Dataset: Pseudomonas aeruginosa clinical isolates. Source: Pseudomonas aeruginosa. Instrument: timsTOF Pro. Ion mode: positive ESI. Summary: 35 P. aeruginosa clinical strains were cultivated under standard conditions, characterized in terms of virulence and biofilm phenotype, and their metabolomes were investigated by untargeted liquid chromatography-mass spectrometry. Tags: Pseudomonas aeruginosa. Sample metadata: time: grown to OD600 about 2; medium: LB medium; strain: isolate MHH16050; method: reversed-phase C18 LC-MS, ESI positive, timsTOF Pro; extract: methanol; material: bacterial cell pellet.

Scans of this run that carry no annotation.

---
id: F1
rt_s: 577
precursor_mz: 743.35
peak_mz: [70.73, 72.73, 86.62, 102.44, 110.39, 116.34, 126.25, 136.20, 155.13, 183.02, 194.94, 196.95, 199.95, 204.92, 212.90, 213.90, 214.91, 227.89, 228.91, 229.86, 244.87, 293.99, 308.06, 312.07, 391.63, 409.82, 422.95, 441.16, 511.19, 518.81, 519.31, 539.65, 553.89, 568.19, 634.59]
relInt: [34, 9, 14, 2, 3, 12, 4, 4, 6, 6, 4, 3, 9, 2, 100, 11, 4, 4, 2, 6, 2, 4, 3, 3, 3, 3, 3, 3, 2, 2, 3, 3, 3, 2, 4]

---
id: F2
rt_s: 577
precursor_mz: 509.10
peak_mz: [56.83, 70.73, 72.73, 84.58, 84.62, 86.62, 93.52, 110.39, 113.31, 115.37, 116.34, 120.32, 130.23, 135.13, 136.20, 141.20, 156.08, 166.01, 169.04, 171.00, 197.95, 200.91, 209.89, 210.93, 218.92, 228.91, 233.83, 233.88, 245.88, 248.86, 262.86, 324.11, 350.19, 385.55, 442.14, 442.65]
relInt: [6, 100, 12, 8, 6, 23, 6, 8, 6, 10, 11, 16, 12, 5, 22, 6, 6, 5, 5, 7, 4, 8, 5, 7, 5, 14, 6, 6, 6, 5, 6, 5, 5, 8, 5, 5]

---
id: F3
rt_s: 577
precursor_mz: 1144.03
peak_mz: [70.73, 72.72, 136.20, 155.09, 183.02, 216.90, 354.28, 357.32, 359.34, 360.36, 373.47, 405.74, 431.04, 485.75, 503.00, 503.03, 504.02, 529.47, 530.49, 575.31, 601.82, 606.95, 607.97, 660.12, 661.14, 663.20, 750.50, 807.13, 876.44, 877.47, 878.51, 924.10, 1051.04, 1052.08, 1121.03, 1144.04]
relInt: [14, 5, 4, 6, 4, 4, 7, 5, 20, 8, 7, 7, 5, 6, 23, 5, 11, 20, 5, 7, 8, 18, 5, 16, 7, 5, 5, 6, 27, 13, 5, 5, 6, 5, 5, 100]

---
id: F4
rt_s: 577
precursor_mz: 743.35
peak_mz: [70.73, 71.72, 72.72, 86.62, 116.34, 126.25, 126.29, 129.28, 155.13, 169.07, 183.02, 196.95, 199.95, 210.93, 211.88, 212.90, 213.90, 214.90, 227.89, 229.86, 308.06, 312.07, 391.63, 409.81, 422.95, 441.16, 518.81, 539.65, 597.76, 634.59, 635.10]
relInt: [36, 2, 9, 7, 8, 2, 3, 2, 4, 4, 7, 3, 6, 5, 3, 100, 10, 3, 2, 8, 4, 6, 3, 3, 2, 2, 3, 3, 2, 3, 4]

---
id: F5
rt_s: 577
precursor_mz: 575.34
peak_mz: [70.73, 71.72, 72.73, 86.62, 98.48, 120.32, 121.32, 126.25, 136.20, 169.07, 170.07, 183.02, 196.95, 197.95, 210.93, 216.90, 228.91, 244.87, 278.95, 328.17, 376.49, 474.61, 475.63, 527.91, 528.42, 565.05, 573.22, 575.34]
relInt: [100, 4, 20, 6, 10, 17, 4, 5, 2, 18, 3, 3, 20, 3, 2, 6, 2, 9, 3, 3, 8, 36, 10, 3, 4, 2, 3, 5]

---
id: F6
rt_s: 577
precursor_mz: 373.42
peak_mz: [54.83, 55.85, 70.73, 71.72, 72.72, 84.58, 84.62, 86.62, 91.53, 98.48, 102.44, 104.42, 116.34, 135.20, 136.20, 138.20, 147.14, 147.17, 152.09, 171.98, 180.98, 186.94, 194.94, 196.90, 197.93, 212.90, 234.89, 236.86, 237.86, 242.90, 244.86, 274.88, 276.89, 295.91, 301.99, 342.69]
relInt: [12, 14, 100, 11, 36, 11, 12, 15, 13, 10, 11, 10, 24, 11, 17, 12, 11, 13, 11, 11, 22, 9, 11, 11, 9, 11, 11, 11, 11, 9, 12, 10, 27, 9, 15, 11]

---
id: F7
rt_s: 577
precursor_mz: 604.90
peak_mz: [70.73, 71.72, 72.72, 84.58, 86.62, 110.39, 116.34, 120.31, 120.32, 133.21, 136.20, 137.20, 155.09, 164.01, 167.03, 169.01, 183.02, 211.89, 216.85, 216.90, 228.91, 229.86, 234.89, 243.87, 244.87, 251.87, 262.89, 267.92, 313.03, 314.02, 331.13, 332.12, 337.22, 365.40, 462.42, 488.81]
relInt: [100, 6, 11, 4, 14, 4, 5, 4, 7, 3, 21, 4, 9, 4, 4, 6, 4, 5, 4, 4, 9, 8, 8, 3, 9, 4, 7, 4, 4, 7, 19, 9, 5, 6, 4, 3]

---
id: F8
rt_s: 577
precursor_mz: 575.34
peak_mz: [70.73, 71.72, 72.73, 86.62, 98.48, 116.34, 120.32, 126.25, 136.20, 141.23, 169.07, 170.06, 194.94, 196.95, 197.95, 210.93, 216.90, 228.91, 244.87, 245.87, 278.95, 328.17, 360.34, 376.49, 474.61, 475.63, 527.91, 575.34]
relInt: [100, 3, 21, 3, 13, 2, 18, 6, 2, 2, 44, 3, 3, 58, 5, 2, 7, 3, 9, 2, 3, 2, 2, 8, 30, 9, 4, 8]

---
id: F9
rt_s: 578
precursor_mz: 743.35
peak_mz: [70.73, 71.72, 72.73, 73.72, 86.62, 116.34, 120.32, 126.25, 141.20, 155.09, 155.13, 169.07, 183.02, 196.95, 199.95, 210.93, 212.90, 213.90, 214.91, 227.89, 229.86, 308.06, 312.07, 409.81, 584.00, 584.51, 624.33, 642.74]
relInt: [30, 4, 9, 2, 4, 9, 3, 3, 3, 3, 3, 3, 5, 3, 10, 3, 100, 15, 3, 4, 4, 2, 6, 3, 3, 4, 2, 3]

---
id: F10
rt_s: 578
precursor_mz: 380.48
peak_mz: [55.84, 70.73, 72.73, 73.72, 82.52, 86.62, 91.53, 107.39, 108.35, 109.39, 109.40, 120.32, 122.22, 131.68, 136.20, 147.08, 151.05, 152.06, 158.02, 159.05, 169.01, 169.07, 184.89, 192.86, 206.87, 216.90, 228.91, 282.86, 299.97, 300.98, 310.02, 310.52, 345.71, 350.23, 372.92, 373.43]
relInt: [15, 100, 90, 15, 13, 33, 32, 12, 22, 10, 10, 28, 13, 11, 94, 15, 10, 15, 10, 10, 10, 19, 10, 11, 10, 10, 11, 10, 16, 11, 13, 11, 16, 12, 20, 13]

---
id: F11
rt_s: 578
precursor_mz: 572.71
peak_mz: [70.73, 72.73, 84.62, 86.62, 98.48, 107.39, 110.39, 116.34, 120.32, 126.25, 127.28, 136.20, 153.16, 155.09, 169.07, 183.02, 196.95, 200.93, 210.92, 216.90, 234.89, 243.87, 244.87, 376.49, 442.14, 442.17, 474.61, 506.04, 513.63, 514.67, 527.40, 527.91, 564.03, 564.54, 565.06, 572.71]
relInt: [100, 16, 2, 9, 12, 2, 4, 2, 18, 12, 4, 7, 2, 3, 22, 2, 32, 3, 2, 8, 2, 3, 5, 7, 2, 3, 34, 4, 3, 5, 9, 3, 20, 8, 4, 19]

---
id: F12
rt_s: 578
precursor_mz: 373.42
peak_mz: [56.83, 57.84, 69.74, 70.73, 71.72, 72.72, 86.62, 91.53, 101.47, 116.34, 120.33, 121.32, 122.30, 126.24, 129.24, 136.20, 154.06, 155.12, 164.02, 167.00, 169.95, 169.99, 216.90, 226.84, 226.89, 232.89, 249.87, 258.81, 270.90, 276.89, 287.86, 293.93, 302.00, 337.69, 370.40, 373.45]
relInt: [19, 32, 24, 100, 14, 80, 32, 11, 18, 30, 25, 15, 23, 14, 11, 23, 11, 12, 13, 13, 12, 11, 17, 12, 12, 12, 14, 15, 12, 11, 11, 12, 14, 17, 11, 17]

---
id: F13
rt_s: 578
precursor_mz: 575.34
peak_mz: [70.73, 71.72, 72.73, 86.62, 98.48, 120.32, 126.25, 141.23, 169.07, 170.06, 183.02, 194.94, 196.95, 197.95, 216.90, 244.87, 278.95, 294.00, 376.49, 377.51, 474.61, 475.63, 575.34]
relInt: [100, 4, 20, 3, 12, 18, 5, 3, 54, 4, 2, 3, 59, 8, 6, 9, 4, 3, 10, 2, 35, 8, 7]

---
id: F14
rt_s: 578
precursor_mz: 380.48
peak_mz: [70.69, 70.73, 72.72, 73.72, 86.62, 91.53, 97.41, 102.44, 103.43, 110.84, 116.34, 119.30, 120.32, 120.77, 130.23, 136.20, 137.20, 149.09, 154.03, 169.01, 176.93, 177.00, 183.02, 224.85, 244.87, 270.89, 271.89, 303.00, 310.02, 311.03, 319.06, 346.22, 358.79, 361.29, 370.90, 373.41]
relInt: [8, 100, 83, 8, 19, 16, 8, 7, 8, 6, 6, 7, 7, 6, 6, 53, 9, 6, 5, 5, 5, 7, 8, 5, 6, 5, 8, 6, 6, 6, 5, 9, 8, 6, 5, 5]

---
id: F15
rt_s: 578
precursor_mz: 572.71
peak_mz: [70.73, 71.72, 72.73, 86.62, 98.48, 107.39, 110.39, 116.34, 120.32, 126.25, 132.26, 136.20, 169.07, 194.94, 196.95, 198.96, 214.91, 216.90, 244.87, 278.94, 293.99, 328.17, 342.21, 376.49, 439.59, 440.11, 474.61, 514.68, 527.40, 527.91, 556.99, 564.03, 564.54, 565.05, 572.71]
relInt: [100, 4, 23, 7, 13, 3, 3, 4, 20, 11, 3, 5, 20, 2, 41, 2, 2, 9, 6, 8, 5, 4, 2, 10, 2, 2, 48, 2, 2, 4, 4, 16, 4, 4, 22]

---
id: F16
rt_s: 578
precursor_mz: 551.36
peak_mz: [70.73, 71.72, 72.73, 86.62, 120.32, 127.28, 133.21, 136.20, 155.09, 183.02, 212.86, 216.90, 229.86, 230.87, 234.89, 244.87, 251.88, 262.89, 337.22, 365.40]
relInt: [100, 2, 10, 3, 7, 8, 5, 34, 15, 5, 9, 10, 71, 4, 10, 7, 3, 5, 9, 8]

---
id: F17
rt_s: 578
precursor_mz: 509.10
peak_mz: [55.85, 61.75, 70.73, 71.69, 72.73, 84.58, 86.62, 91.53, 102.44, 104.42, 106.40, 116.34, 118.34, 120.33, 138.14, 139.19, 150.11, 153.10, 169.07, 169.08, 181.01, 189.84, 211.92, 244.87, 260.89, 277.91, 278.95, 295.45, 322.13, 342.22, 360.34, 395.12, 405.20, 436.99, 443.16, 451.23]
relInt: [10, 14, 100, 8, 10, 11, 25, 11, 9, 8, 11, 19, 11, 8, 6, 9, 8, 8, 9, 7, 6, 7, 11, 6, 6, 7, 15, 9, 7, 9, 8, 9, 7, 6, 6, 7]

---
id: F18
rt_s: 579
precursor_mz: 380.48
peak_mz: [55.84, 70.73, 71.72, 72.73, 86.04, 86.62, 87.61, 91.53, 92.49, 103.43, 107.39, 118.32, 119.30, 120.32, 121.32, 130.23, 136.20, 137.15, 145.10, 165.01, 169.98, 173.04, 175.98, 178.90, 216.91, 240.90, 261.86, 300.98, 310.02, 337.15, 338.67, 345.72, 360.82, 369.39, 372.92, 374.93]
relInt: [16, 100, 16, 60, 6, 22, 9, 20, 7, 8, 9, 9, 8, 7, 12, 14, 42, 6, 7, 5, 6, 5, 9, 9, 6, 5, 7, 9, 11, 6, 7, 10, 6, 6, 9, 6]

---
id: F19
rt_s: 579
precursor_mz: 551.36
peak_mz: [70.73, 71.72, 72.73, 86.62, 120.32, 127.28, 133.21, 136.20, 155.09, 183.02, 212.87, 216.90, 229.86, 230.87, 234.89, 244.87, 251.88, 262.89, 337.22, 360.34, 365.40, 399.67]
relInt: [100, 2, 12, 3, 7, 8, 5, 31, 17, 5, 7, 10, 78, 4, 15, 5, 3, 4, 7, 2, 9, 3]

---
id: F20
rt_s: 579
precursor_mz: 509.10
peak_mz: [55.84, 56.83, 60.79, 69.72, 70.73, 84.62, 86.53, 86.62, 102.44, 104.42, 116.34, 120.32, 129.24, 130.22, 136.21, 142.19, 147.13, 149.14, 166.04, 167.10, 174.99, 183.02, 185.03, 200.92, 209.85, 210.93, 216.90, 225.87, 228.85, 228.91, 334.14, 351.75, 356.78, 434.00, 434.05, 509.10]
relInt: [10, 9, 9, 8, 100, 13, 9, 13, 8, 9, 8, 9, 8, 9, 11, 8, 7, 8, 6, 7, 7, 9, 7, 7, 7, 7, 11, 7, 7, 21, 7, 7, 9, 7, 8, 12]

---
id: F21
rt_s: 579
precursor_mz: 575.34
peak_mz: [70.73, 71.72, 72.73, 98.48, 120.32, 126.25, 141.23, 169.07, 170.07, 194.94, 196.95, 197.95, 216.90, 244.87, 278.95, 293.99, 360.34, 376.49, 377.50, 474.61, 475.63, 575.34]
relInt: [83, 4, 13, 10, 19, 9, 3, 74, 7, 3, 100, 11, 10, 11, 3, 5, 2, 8, 2, 40, 10, 12]

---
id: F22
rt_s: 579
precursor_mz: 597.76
peak_mz: [70.73, 71.72, 71.73, 72.72, 84.58, 86.62, 87.61, 96.51, 110.39, 116.34, 127.27, 136.20, 138.17, 141.20, 146.12, 155.09, 155.13, 169.07, 176.01, 181.01, 183.02, 185.98, 210.93, 212.86, 214.91, 216.86, 227.89, 228.91, 234.85, 236.86, 243.87, 244.85, 301.99, 372.95, 482.69, 597.76]
relInt: [48, 5, 3, 11, 4, 9, 3, 3, 4, 10, 2, 4, 13, 4, 3, 7, 3, 3, 2, 3, 3, 6, 3, 3, 6, 4, 6, 4, 5, 8, 4, 2, 3, 4, 11, 100]

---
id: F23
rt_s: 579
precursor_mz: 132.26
peak_mz: [61.73, 69.74, 70.74, 86.62, 86.72, 87.61, 88.52, 89.48, 132.06]
relInt: [7, 20, 6, 100, 3, 12, 4, 10, 3]

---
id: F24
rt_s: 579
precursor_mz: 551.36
peak_mz: [70.73, 71.72, 72.73, 84.58, 86.62, 120.32, 127.28, 133.21, 136.20, 155.09, 183.02, 212.87, 216.90, 229.86, 230.87, 234.89, 244.87, 251.88, 262.89, 337.22, 365.40, 399.67]
relInt: [100, 3, 11, 2, 2, 8, 11, 5, 33, 16, 6, 7, 8, 86, 4, 13, 6, 2, 6, 7, 9, 3]

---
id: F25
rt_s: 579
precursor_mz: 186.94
peak_mz: [61.75, 68.73, 75.64, 79.60, 90.52, 90.53, 91.53, 97.47, 104.40, 115.33, 116.20, 116.32, 118.03, 120.19, 120.29, 129.13, 132.20, 132.24, 140.15, 142.16, 144.12, 144.16, 145.11, 158.05, 161.05, 186.84, 186.94]
relInt: [41, 25, 7, 8, 19, 7, 5, 10, 7, 8, 5, 11, 4, 7, 6, 6, 8, 7, 5, 3, 6, 5, 9, 8, 4, 3, 100]

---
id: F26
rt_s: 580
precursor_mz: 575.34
peak_mz: [70.73, 71.72, 72.73, 98.48, 120.32, 126.25, 141.23, 169.07, 170.07, 196.95, 197.95, 216.90, 244.87, 278.95, 293.99, 376.49, 377.51, 474.61, 475.63, 575.34]
relInt: [72, 3, 13, 8, 13, 9, 3, 67, 6, 100, 10, 9, 10, 5, 5, 9, 2, 30, 7, 9]

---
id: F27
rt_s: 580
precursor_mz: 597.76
peak_mz: [56.83, 70.73, 71.72, 72.73, 86.62, 87.57, 110.39, 116.34, 120.31, 120.32, 127.28, 129.28, 130.22, 136.20, 138.17, 169.04, 183.02, 185.98, 187.92, 190.96, 199.95, 210.93, 213.90, 214.91, 216.89, 227.89, 234.85, 234.89, 243.87, 326.15, 334.14, 372.96, 382.50, 482.69, 483.71, 597.76]
relInt: [2, 56, 4, 10, 13, 3, 5, 3, 3, 4, 3, 2, 3, 4, 10, 2, 4, 6, 2, 3, 2, 2, 2, 5, 2, 3, 4, 2, 5, 2, 2, 2, 3, 11, 4, 100]

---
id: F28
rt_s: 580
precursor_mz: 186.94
peak_mz: [61.75, 62.04, 63.73, 65.74, 68.73, 69.71, 89.54, 92.52, 93.51, 95.53, 99.47, 100.47, 101.45, 104.39, 109.40, 115.33, 127.28, 129.11, 140.16, 144.12, 145.99, 159.06, 163.90, 184.93, 186.94]
relInt: [36, 3, 5, 8, 10, 5, 5, 8, 6, 6, 13, 10, 5, 5, 5, 6, 6, 2, 6, 4, 5, 6, 2, 5, 100]

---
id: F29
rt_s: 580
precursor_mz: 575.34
peak_mz: [70.73, 71.72, 72.73, 98.48, 120.32, 126.25, 141.23, 169.07, 170.06, 194.94, 196.95, 197.95, 216.90, 244.87, 278.95, 293.99, 376.49, 377.51, 474.61, 475.63, 575.34]
relInt: [87, 3, 14, 9, 17, 9, 4, 73, 7, 3, 100, 12, 8, 12, 5, 5, 8, 2, 36, 9, 10]

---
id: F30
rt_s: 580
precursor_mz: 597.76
peak_mz: [70.73, 72.73, 84.62, 86.62, 98.48, 110.39, 115.36, 116.34, 120.32, 127.28, 132.25, 136.20, 138.17, 140.17, 155.09, 176.00, 185.98, 187.92, 194.90, 199.95, 211.89, 214.91, 227.89, 228.91, 229.87, 234.85, 236.87, 243.87, 244.85, 336.16, 339.14, 382.49, 436.09, 482.69, 483.71, 597.76]
relInt: [39, 7, 2, 16, 5, 4, 3, 5, 5, 3, 2, 4, 5, 2, 3, 5, 4, 3, 2, 2, 2, 5, 3, 5, 5, 5, 4, 3, 2, 3, 3, 4, 2, 15, 4, 100]

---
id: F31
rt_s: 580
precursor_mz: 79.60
peak_mz: [46.85, 47.85, 48.81, 49.81, 61.75, 63.71, 64.71, 65.67, 66.18, 68.67, 79.57, 79.60]
relInt: [7, 16, 3, 10, 13, 4, 100, 4, 2, 4, 3, 33]

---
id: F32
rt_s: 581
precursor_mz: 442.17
peak_mz: [70.73, 71.71, 72.73, 84.62, 86.62, 98.48, 110.39, 112.38, 116.34, 118.34, 120.32, 136.20, 141.16, 148.12, 155.09, 158.05, 161.05, 169.07, 175.02, 175.95, 185.03, 199.00, 200.94, 210.93, 211.93, 228.35, 229.87, 238.87, 268.92, 274.36, 327.19, 328.14, 342.21, 350.22, 352.25, 371.39]
relInt: [100, 5, 19, 5, 38, 23, 5, 8, 5, 6, 13, 6, 6, 6, 10, 7, 6, 6, 6, 6, 5, 4, 8, 9, 19, 5, 7, 5, 6, 4, 5, 5, 7, 5, 5, 6]

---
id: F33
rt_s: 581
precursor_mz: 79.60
peak_mz: [46.85, 47.85, 48.81, 49.81, 61.71, 61.75, 62.75, 63.71, 64.71, 79.60]
relInt: [3, 10, 3, 3, 2, 14, 12, 4, 100, 43]

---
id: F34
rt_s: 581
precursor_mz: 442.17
peak_mz: [70.73, 70.75, 71.72, 72.73, 73.72, 81.61, 86.62, 95.50, 97.51, 98.48, 113.37, 116.34, 118.34, 120.32, 125.28, 141.16, 143.12, 146.13, 156.10, 167.03, 196.95, 197.95, 200.93, 210.93, 222.92, 229.86, 234.91, 244.85, 265.87, 268.84, 279.45, 304.00, 324.16, 327.01, 385.06, 422.96]
relInt: [100, 10, 10, 15, 8, 8, 49, 7, 11, 9, 13, 7, 9, 12, 7, 7, 8, 6, 8, 6, 13, 10, 23, 11, 6, 18, 7, 7, 8, 7, 7, 9, 9, 6, 7, 7]

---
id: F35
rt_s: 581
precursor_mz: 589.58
peak_mz: [70.73, 72.73, 86.62, 110.39, 116.34, 118.34, 120.32, 124.25, 127.28, 136.20, 137.20, 138.20, 155.09, 155.12, 156.09, 169.07, 183.02, 186.93, 200.93, 203.90, 211.88, 216.90, 228.91, 229.87, 235.90, 247.86, 251.88, 262.89, 282.93, 300.99, 301.99, 328.12, 337.22, 365.40, 399.67, 483.21]
relInt: [100, 20, 22, 8, 8, 4, 16, 7, 9, 23, 5, 4, 12, 5, 5, 6, 12, 7, 5, 5, 9, 9, 21, 10, 4, 4, 6, 6, 5, 20, 7, 4, 6, 10, 6, 5]

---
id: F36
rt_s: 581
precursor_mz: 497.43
peak_mz: [70.73, 72.73, 74.65, 74.69, 86.62, 98.48, 102.44, 104.43, 110.39, 116.34, 120.31, 120.32, 127.28, 136.18, 136.20, 155.09, 158.05, 183.02, 210.93, 216.89, 216.90, 234.89, 235.83, 236.81, 240.91, 244.88, 248.37, 260.87, 303.01, 305.01, 337.22, 356.81, 358.84, 396.65, 399.67, 485.77]
relInt: [100, 25, 4, 5, 13, 4, 7, 4, 9, 12, 18, 12, 6, 4, 33, 4, 3, 6, 4, 4, 9, 20, 4, 4, 4, 3, 4, 4, 4, 4, 8, 4, 4, 4, 7, 5]

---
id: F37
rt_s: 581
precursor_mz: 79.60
peak_mz: [47.85, 48.81, 49.81, 61.75, 62.75, 63.71, 64.71, 73.63, 79.60]
relInt: [12, 2, 3, 12, 9, 3, 100, 2, 43]

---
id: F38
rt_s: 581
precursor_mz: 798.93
peak_mz: [70.73, 71.72, 72.72, 84.58, 86.62, 107.39, 110.39, 116.34, 119.30, 120.32, 121.32, 127.28, 128.27, 136.20, 153.12, 155.09, 183.02, 198.92, 216.90, 220.90, 225.91, 228.91, 232.88, 244.87, 260.87, 285.97, 383.56, 384.57, 408.75, 507.06, 532.52, 535.58, 548.80, 565.06, 631.49, 798.93]
relInt: [100, 10, 6, 4, 7, 2, 4, 2, 3, 19, 4, 27, 3, 30, 3, 14, 3, 3, 5, 2, 2, 21, 5, 4, 9, 2, 32, 10, 3, 4, 10, 2, 3, 3, 4, 54]

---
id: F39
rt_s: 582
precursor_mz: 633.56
peak_mz: [70.73, 71.72, 72.73, 84.58, 84.62, 86.62, 110.39, 114.38, 116.34, 120.32, 121.32, 127.28, 128.27, 138.19, 155.09, 162.06, 183.02, 183.03, 184.02, 210.93, 211.93, 214.91, 228.90, 230.92, 244.87, 255.89, 284.93, 301.99, 328.17, 329.18, 370.43, 399.67, 485.79, 486.81, 514.21, 633.56]
relInt: [100, 6, 7, 4, 3, 20, 3, 3, 3, 14, 4, 38, 3, 4, 37, 4, 17, 2, 2, 39, 4, 2, 5, 7, 3, 3, 3, 9, 49, 6, 3, 4, 3, 4, 4, 6]

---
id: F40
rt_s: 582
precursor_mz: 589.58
peak_mz: [70.73, 71.72, 72.72, 73.72, 84.59, 86.62, 87.57, 91.53, 110.39, 116.34, 120.32, 124.25, 127.27, 133.21, 136.20, 137.20, 155.09, 167.02, 183.02, 183.98, 194.90, 203.90, 211.88, 212.87, 214.91, 216.90, 228.90, 229.86, 234.89, 244.87, 262.89, 283.91, 300.99, 337.22, 365.41, 398.15]
relInt: [100, 8, 23, 8, 7, 18, 7, 8, 8, 13, 19, 9, 13, 7, 47, 8, 40, 11, 8, 10, 9, 10, 18, 13, 8, 17, 13, 13, 26, 15, 10, 12, 36, 9, 8, 7]
